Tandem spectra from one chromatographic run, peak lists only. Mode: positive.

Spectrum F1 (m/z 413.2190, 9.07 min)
big peaks: 413.218, 410.443. mid-size peaks: 411.423, 383.206, 381.179, 369.191. small peaks: 351.186, 337.163.

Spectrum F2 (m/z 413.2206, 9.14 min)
big peaks: 413.223. mid-size peaks: 411.371, 410.461, 383.198, 381.200, 337.160. small peaks: 409.353, 369.229, 308.147, 286.693.

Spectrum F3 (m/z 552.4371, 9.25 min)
big peaks: 550.633. mid-size peaks: 329.231, 300.295, 298.343, 282.277, 197.133, 157.104, 119.088, 109.104. small peaks: 550.481, 335.309, 270.241, 255.218, 223.151, 211.153, 194.108, 183.126, 173.133, 171.123, 169.104, 161.131, 159.122, 156.092, 147.116, 145.106, 133.102, 121.102, 93.070.

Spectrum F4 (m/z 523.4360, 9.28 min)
big peaks: 523.440. mid-size peaks: 521.468, 300.290, 298.281, 282.279, 280.266, 270.278. small peaks: 521.315, 520.539, 520.286, 506.481, 488.476, 310.303, 299.282, 291.129, 288.256, 283.287, 281.282, 271.304, 269.275, 268.260, 263.222, 262.264, 250.253, 121.101, 107.091, 93.070, 91.057.

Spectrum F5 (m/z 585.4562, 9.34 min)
big peaks: 585.458, 583.511, 582.504. mid-size peaks: 581.503, 485.371. small peaks: 397.343, 394.336, 265.118, 209.122, 165.090.

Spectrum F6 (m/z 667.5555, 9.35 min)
big peaks: 667.559, 665.568, 664.561. mid-size peaks: 663.560, 509.408, 385.295, 368.384, 337.273, 311.313, 163.081. small peaks: 665.980, 652.201, 633.527, 627.612, 475.286, 411.321, 409.293, 391.316, 366.296, 312.305, 311.151, 298.286, 283.274, 282.276, 250.251, 130.025, 111.120.

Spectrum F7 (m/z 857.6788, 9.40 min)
big peaks: 857.677. mid-size peaks: 855.693. small peaks: 855.379, 854.671, 854.298, 853.655, 820.544, 805.777, 795.529, 755.495, 587.498, 554.364, 525.362, 497.322, 443.339, 415.255, 413.343, 400.295, 399.311, 297.285, 294.191, 285.284, 284.267, 283.266, 282.274, 255.238, 208.098, 97.102.

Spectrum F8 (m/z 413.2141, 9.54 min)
big peaks: 383.191, 382.188, 381.201, 370.184, 351.171, 273.099.

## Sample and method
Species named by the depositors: Actinomyces
MS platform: micrOTOF-Q II
Sample: treatment: co-culture of two strains
Title: Marine Actinos including LomC and Lym standards
